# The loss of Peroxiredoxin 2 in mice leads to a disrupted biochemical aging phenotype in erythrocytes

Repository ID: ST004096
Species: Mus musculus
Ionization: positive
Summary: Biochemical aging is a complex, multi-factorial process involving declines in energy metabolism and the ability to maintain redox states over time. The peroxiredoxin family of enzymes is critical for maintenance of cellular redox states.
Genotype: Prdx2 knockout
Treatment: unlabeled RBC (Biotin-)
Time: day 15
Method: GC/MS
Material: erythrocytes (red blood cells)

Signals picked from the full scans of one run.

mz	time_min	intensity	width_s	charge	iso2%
57.2	11.96	9.3e4	1	-	-
95.6	11.98	7.8e4	1	-	-
177.0	12.00	6.6e4	2	-	-
221.3	12.01	7.1e4	2	-	-
357.2	12.01	6.3e4	1	-	-
72.3	12.02	2.0e5	2	-	-
191.2	12.02	1.6e5	1	-	-
148.1	12.02	9.9e4	2	-	-
217.2	12.02	9.5e4	1	-	-
204.2	12.02	9.0e4	2	-	-
221.0	12.02	8.7e4	1	-	-
343.1	12.02	8.1e4	2	1	21
149.1	12.02	7.3e4	1	-	-
305.3	12.02	7.2e4	1	-	-
255.2	12.02	6.3e4	1	-	-
211.1	12.02	2.1e5	1	1	13
342.2	12.02	1.9e5	1	-	-
74.1	12.02	1.5e5	1	-	-
227.1	12.02	1.5e5	2	-	-
146.4	12.02	1.3e5	2	-	-
315.3	12.02	1.3e5	1	-	-
314.4	12.02	7.6e4	1	-	-
192.7	12.02	7.4e4	2	-	-
318.1	12.02	6.5e4	1	-	-
243.3	12.03	6.3e4	1	-	-
93.2	12.04	9.7e4	1	-	-
337.5	12.05	1.0e5	1	-	-
79.1	12.05	8.2e4	1	-	-
54.1	12.05	7.7e4	1	-	-
190.9	12.05	9.3e4	1	-	-
76.9	12.05	8.3e4	4	-	-
202.2	12.06	7.1e4	2	-	-
339.3	12.06	2.0e5	1	-	-
145.1	12.06	1.2e5	2	-	-
340.2	12.06	1.1e5	1	-	-
83.4	12.06	6.6e4	1	-	-
55.1	12.07	3.0e5	1	-	-
74.1	12.07	1.8e5	1	-	-
69.1	12.07	1.7e5	1	-	-
81.2	12.07	1.2e5	2	-	-
56.2	12.07	1.0e5	1	-	-
97.2	12.07	1.0e5	1	-	-
131.7	12.07	9.4e4	2	-	-
116.0	12.07	9.1e4	2	-	-
98.1	12.07	8.3e4	1	-	-
83.1	12.07	7.8e4	1	-	-
82.1	12.07	7.6e4	3	-	-
67.1	12.07	1.5e5	1	-	-
96.2	12.07	1.4e5	1	-	-
68.1	12.07	1.2e5	1	-	-
116.4	12.07	1.2e5	2	-	-
95.2	12.07	1.1e5	3	-	-
132.2	12.07	6.9e4	3	-	-
282.1	12.07	6.2e4	1	-	-
209.1	12.11	9.3e4	4	1	-
66.2	12.12	6.7e4	1	-	-
66.1	12.15	6.5e4	2	-	-
71.9	12.15	1.2e5	1	-	-
116.2	12.15	1.2e5	2	-	-
298.7	12.15	8.9e4	2	-	-
55.1	12.16	2.5e5	1	-	-
131.2	12.16	2.3e5	1	-	-
57.1	12.16	2.2e5	1	-	-
69.1	12.16	1.9e5	2	-	-
133.1	12.16	1.3e5	2	-	-
201.2	12.16	9.5e4	1	-	-
83.1	12.16	8.9e4	1	-	-
70.1	12.16	8.2e4	1	-	-
81.1	12.16	8.0e4	1	-	-
148.1	12.16	7.6e4	11	-	-
206.1	12.16	7.1e4	3	-	-
93.1	12.16	7.0e4	1	-	-
71.1	12.16	6.8e4	2	-	-
56.2	12.16	6.7e4	1	-	-
134.1	12.16	6.4e4	1	-	-
297.4	12.16	6.4e4	2	-	-
72.3	12.16	2.1e5	2	-	-
128.4	12.16	1.1e5	2	-	-
56.0	12.16	1.1e5	2	-	-
144.6	12.16	9.8e4	1	-	-
299.1	12.17	1.1e5	5	1	-
206.6	12.17	9.5e4	1	-	-
146.2	12.18	8.4e4	2	-	-
93.1	12.18	9.0e4	1	-	-
173.8	12.20	1.2e5	1	-	-
157.2	12.20	9.0e4	2	1	-
100.1	12.20	7.7e4	1	-	-
156.1	12.20	2.9e5	1	-	-
172.2	12.20	2.2e5	1	-	-
160.1	12.20	1.7e5	1	-	-
86.1	12.20	1.7e5	1	-	-
115.5	12.20	1.2e5	1	-	-
170.0	12.20	1.0e5	1	-	-
143.2	12.20	9.9e4	2	-	-
175.2	12.20	9.6e4	1	-	-
173.2	12.20	8.1e4	2	-	-
186.3	12.20	7.4e4	2	-	-
159.2	12.20	7.4e4	2	-	-
214.3	12.20	7.4e4	2	-	-
130.0	12.20	7.1e4	1	-	-
